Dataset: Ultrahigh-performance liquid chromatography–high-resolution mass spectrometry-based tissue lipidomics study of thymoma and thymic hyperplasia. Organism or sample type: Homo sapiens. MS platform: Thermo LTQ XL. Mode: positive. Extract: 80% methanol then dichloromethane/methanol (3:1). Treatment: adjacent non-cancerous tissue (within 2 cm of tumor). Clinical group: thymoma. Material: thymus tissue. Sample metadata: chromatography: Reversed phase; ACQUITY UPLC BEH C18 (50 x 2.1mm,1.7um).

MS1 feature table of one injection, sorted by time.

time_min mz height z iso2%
15.26 830.721 6.3e3 - -
15.26 384.380 4.1e3 - -
15.26 384.394 3.2e3 - -
15.28 679.707 2.4e4 1 -
15.28 684.612 1.7e4 - -
15.28 940.795 7.9e3 1 -
15.28 670.634 7.1e3 - -
15.28 158.118 3.5e3 - -
15.30 198.149 1.2e4 - -
15.30 905.762 1.0e4 - -
15.30 848.291 8.7e3 - -
15.30 948.785 7.3e3 - -
15.30 656.630 6.9e3 - -
15.30 429.556 4.7e3 - -
15.30 1017.989 4.7e3 1 -
15.30 911.735 3.9e3 - -
15.31 846.291 1.6e4 - -
15.31 886.749 1.2e4 - -
15.33 736.644 2.3e4 1 -
15.33 710.628 1.7e4 1 -
15.33 386.360 4.2e3 - -
15.33 620.529 3.6e3 - -
15.35 912.763 9.7e3 1 -
15.35 764.675 8.7e3 1 -
15.35 503.976 6.6e3 2 -
15.35 872.708 4.8e3 1 -
15.35 922.727 4.3e3 - -
15.35 194.118 4.1e3 - -
15.35 117.146 3.6e3 - -
15.35 921.761 3.2e3 - -
15.35 161.107 3.2e3 - -
15.36 846.692 6.3e3 - -
15.36 166.086 5.0e3 - -
15.36 384.384 4.4e3 - -
15.36 849.290 4.0e3 - -
15.36 671.637 3.7e3 - -
15.36 145.017 3.5e3 - -
15.36 187.047 3.1e3 - -
15.38 384.336 1.7e4 - -
15.38 847.292 1.1e4 - -
15.38 834.718 4.6e3 1 -
15.38 879.747 3.9e3 - -
15.38 791.695 3.8e3 - -
15.38 163.133 3.2e3 - -
15.38 186.149 3.2e3 - -
15.40 843.730 1.8e4 1 -
15.40 695.701 1.5e4 1 -
15.40 788.674 1.3e4 - -
15.40 762.659 1.2e4 - -
15.40 198.146 1.1e4 - -
15.40 672.626 1.0e4 1 -
15.40 632.633 7.4e3 1 -
15.40 958.805 6.2e3 - -
15.40 980.277 6.1e3 1 98
15.40 806.686 5.2e3 - -
15.41 888.765 3.8e4 1 -
15.41 429.384 4.1e3 - -
15.41 676.659 3.9e3 - -
15.41 796.701 3.6e3 - -
15.41 384.934 3.5e3 - -
15.41 847.697 3.4e3 - -
15.43 914.780 2.8e4 1 -
15.43 919.735 7.5e3 - -
15.43 848.300 4.6e3 - -
15.43 622.648 4.0e3 - -
15.43 699.596 4.0e3 - -
15.43 864.783 3.2e3 - -
15.45 830.662 7.9e3 1 -
15.45 141.113 7.2e3 - -
15.45 428.388 4.9e3 - -
15.45 961.824 3.7e3 - -
15.45 935.709 3.6e3 - -
15.45 142.026 3.3e3 - -
15.46 942.811 1.5e4 - -
15.46 863.751 6.8e3 - -
15.46 894.722 5.2e3 - -
15.46 453.387 3.3e3 - -
15.48 120.044 1.5e4 - -
15.48 933.793 1.0e4 1 -
15.48 814.689 7.5e3 - -
15.48 486.472 5.0e3 - -
15.48 357.319 3.1e3 - -
15.50 763.662 7.8e3 - -
15.50 200.022 7.1e3 - -
15.50 429.541 5.4e3 - -
15.50 408.335 5.1e3 - -
15.50 190.106 3.3e3 - -
15.51 338.329 9.9e3 - -
15.51 789.681 7.0e3 - -
15.51 940.803 5.9e3 - -
15.53 916.796 3.9e4 - -
15.53 862.748 1.2e4 - -
15.53 429.419 1.1e4 - -
15.53 434.323 7.9e3 - -
15.53 892.782 5.4e3 - -
15.53 200.017 5.1e3 - -
15.53 664.659 4.4e3 - -
15.53 338.319 3.6e3 - -
15.53 936.821 3.2e3 - -
15.54 943.814 8.7e3 - -
15.54 893.719 8.4e3 - -
15.54 836.733 5.9e3 - -
15.54 960.821 5.4e3 - -
15.54 712.652 4.6e3 - -
15.54 909.695 4.3e3 - -
15.54 867.703 3.8e3 - -
15.54 937.748 3.2e3 - -
15.56 385.339 7.2e3 - -
15.56 652.661 3.9e3 1 -
15.56 750.660 3.8e3 - -
15.56 384.311 3.4e3 - -
15.56 488.394 3.2e3 - -
15.58 338.322 5.4e3 - -
15.58 312.017 4.4e3 - -
15.58 429.383 3.9e3 - -
15.61 917.799 2.1e4 - -
15.63 840.707 4.4e3 - -
15.63 429.436 3.4e3 - -
15.64 920.736 4.2e3 - -
15.64 832.714 3.8e3 - -
15.64 429.387 3.5e3 - -
15.66 114.066 2.2e4 - -
15.66 115.123 1.9e4 - -
15.66 338.329 1.2e4 - -
15.66 130.086 8.0e3 - -
15.66 144.102 7.7e3 - -
15.66 138.091 5.2e3 - -
15.66 119.089 5.1e3 - -
15.66 664.456 3.4e3 - -
15.66 920.770 3.4e3 - -
15.66 158.081 3.4e3 - -
15.66 129.102 3.3e3 - -
15.66 776.675 3.2e3 - -
15.68 920.310 2.1e4 1 60
15.68 429.419 1.1e4 1 -
15.68 892.739 8.4e3 - -
15.68 287.074 6.1e3 - -
15.68 136.062 4.3e3 - -
15.69 384.336 2.1e4 - -
15.69 429.395 1.4e4 - -
15.69 429.391 1.0e4 - -
15.69 385.362 7.0e3 - -
15.69 171.067 4.1e3 - -
15.69 618.519 3.2e3 - -
15.71 712.644 1.9e4 - -
15.71 636.664 7.3e3 1 -
15.71 898.754 4.8e3 - -
15.73 738.659 2.0e4 - -
15.73 808.702 4.4e3 1 -
15.73 768.701 4.3e3 - -
15.73 869.720 4.2e3 - -
15.73 1054.297 4.1e3 1 -
15.74 792.707 1.7e4 1 16
15.74 944.826 1.7e4 - -
15.74 324.217 9.9e3 - -
15.74 338.335 8.8e3 - -
15.74 151.061 4.5e3 - -
15.74 229.199 4.1e3 - -
15.74 837.736 3.8e3 - -
15.74 966.433 3.6e3 - -
15.74 241.611 3.1e3 - -
15.76 764.676 4.7e4 1 7
15.76 918.811 3.9e4 - -
15.76 818.723 1.7e4 - -
15.76 713.647 7.9e3 1 -
15.76 769.630 6.1e3 1 -
15.76 172.153 4.6e3 - -
15.76 811.620 4.3e3 - -
15.76 913.726 4.0e3 - -
15.76 256.264 4.0e3 - -
15.76 387.357 3.4e3 - -
15.76 296.259 3.1e3 - -
15.78 821.661 8.7e3 - -
15.78 413.266 7.6e3 - -
15.78 921.750 7.4e3 1 -
15.78 384.372 7.1e3 - -
15.78 785.605 4.0e3 1 -
15.78 937.726 3.6e3 - -
15.79 790.691 4.4e4 1 -
15.79 457.436 3.2e4 - -
15.79 739.663 1.0e4 - -
15.79 837.635 6.6e3 - -
15.79 795.646 5.4e3 - -
15.79 834.719 5.0e3 - -
15.79 860.734 3.7e3 - -
15.79 330.264 3.2e3 - -
15.81 844.739 2.3e4 1 14
15.81 895.734 1.2e4 - -
15.81 429.368 6.9e3 - -
15.81 328.285 3.6e3 - -
15.81 871.736 3.6e3 - -
15.81 194.118 3.5e3 - -
15.81 678.675 3.3e3 - -
15.83 384.337 2.0e4 - -
15.83 893.799 1.6e4 1 -
15.83 919.756 6.0e3 - -
15.83 429.425 5.2e3 - -
15.83 874.723 4.8e3 1 -
15.83 426.321 4.2e3 - -
15.83 294.982 3.6e3 - -
